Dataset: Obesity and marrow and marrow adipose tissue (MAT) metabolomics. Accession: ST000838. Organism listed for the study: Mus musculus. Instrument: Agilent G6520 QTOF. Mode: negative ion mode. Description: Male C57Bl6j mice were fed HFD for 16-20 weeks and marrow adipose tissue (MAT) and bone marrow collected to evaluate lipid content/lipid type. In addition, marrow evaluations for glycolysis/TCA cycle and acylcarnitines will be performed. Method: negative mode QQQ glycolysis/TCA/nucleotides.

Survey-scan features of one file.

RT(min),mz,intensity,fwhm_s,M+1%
26.98,174.1,2.8e2,17,-
27.00,527.3,3.8e2,12,-
27.00,493.3,3.1e2,8,-
27.02,499.3,6.7e2,55,-
27.02,546.3,4.9e2,37,-
27.02,459.3,4.9e2,28,-
27.02,395.0,4.8e2,5,-
27.02,432.3,3.8e2,29,-
27.02,578.8,2.7e2,13,-
27.03,491.3,8.9e2,69,-
27.03,419.3,4.8e2,13,-
27.03,199.1,3.8e2,15,-
27.03,403.2,2.8e2,9,-
27.05,531.3,6.2e2,70,-
27.05,539.0,4.6e2,16,-
27.05,345.1,4.3e2,5,-
27.05,448.3,3.4e2,18,-
27.07,332.1,3.1e2,6,-
27.10,545.3,4.8e2,27,-
27.10,471.9,2.5e2,8,-
27.12,231.0,6.4e2,7,-
27.12,589.0,6.0e2,12,-
27.12,388.1,5.4e2,16,-
27.12,276.9,5.2e2,53,-
27.12,332.1,4.5e2,5,-
27.12,544.3,4.4e2,67,-
27.12,495.0,3.8e2,4,-
27.13,481.0,4.2e2,14,-
27.15,458.2,5.3e2,54,-
27.17,445.2,6.6e2,32,-
27.17,316.1,3.7e2,36,-
27.17,479.3,3.1e2,7,-
27.18,347.1,2.7e2,6,-
27.20,231.0,7.2e2,6,-
27.20,199.2,4.7e2,10,-
27.20,476.3,4.7e2,17,-
27.20,543.3,3.2e2,13,-
27.20,556.3,3.2e2,13,-
27.22,505.3,8.8e2,72,-
27.22,472.2,6.5e2,187,-
27.22,485.3,5.8e2,46,-
27.22,605.3,4.7e2,37,-
27.22,519.3,4.2e2,36,-
27.22,699.4,3.9e2,16,-
27.22,617.3,3.8e2,21,-
27.22,607.4,3.7e2,18,-
27.22,317.0,2.8e2,11,-
27.22,547.3,2.4e2,10,-
27.23,473.3,9.7e2,51,-
27.23,281.0,9.4e2,37,-
27.23,671.3,7.2e2,63,-
27.23,663.3,7.0e2,68,-
27.23,502.3,6.9e2,73,-
27.23,119.0,6.6e2,35,-
27.23,390.2,6.1e2,32,-
27.23,181.0,6.0e2,28,-
27.23,460.2,5.4e2,118,-
27.23,275.1,3.5e2,11,-
27.23,494.3,2.7e2,6,-
27.23,709.4,2.6e2,5,-
27.25,591.3,5.0e2,23,-
27.25,528.3,3.6e2,26,-
27.27,490.3,9.2e2,68,-
27.27,231.0,9.0e2,11,-
27.27,529.3,8.4e2,117,-
27.27,446.2,7.2e2,43,-
27.27,727.4,4.8e2,83,-
27.27,416.3,4.8e2,55,-
27.27,697.3,4.8e2,90,-
27.27,471.3,4.7e2,69,-
27.27,665.3,4.1e2,53,-
27.27,518.3,4.0e2,48,-
27.27,255.8,3.7e2,15,-
27.27,353.9,3.4e2,24,-
27.27,297.8,3.2e2,15,-
27.27,548.3,2.9e2,12,-
27.27,367.1,2.8e2,9,-
27.28,257.9,7.2e2,20,-
27.28,449.3,7.2e2,47,-
27.28,447.3,6.3e2,74,-
27.28,579.3,5.2e2,72,-
27.28,332.1,3.7e2,7,-
27.28,492.3,3.0e2,14,-
27.30,418.2,8.1e2,30,-
27.30,235.0,3.4e2,16,-
27.32,249.1,6.4e2,6,-
27.32,475.8,3.7e2,10,-
27.32,558.3,3.3e2,22,-
27.33,419.2,5.7e2,39,-
27.33,285.1,2.8e2,19,-
27.37,309.1,5.1e2,37,-
27.37,291.1,4.0e2,20,-
27.38,493.3,3.8e2,6,-
27.40,381.0,9.4e2,14,-
27.40,419.2,6.3e2,27,-
27.40,408.3,6.0e2,63,-
27.40,514.3,5.1e2,45,-
27.40,248.0,4.6e2,20,-
27.40,664.3,4.5e2,65,-
27.40,500.3,3.8e2,26,-
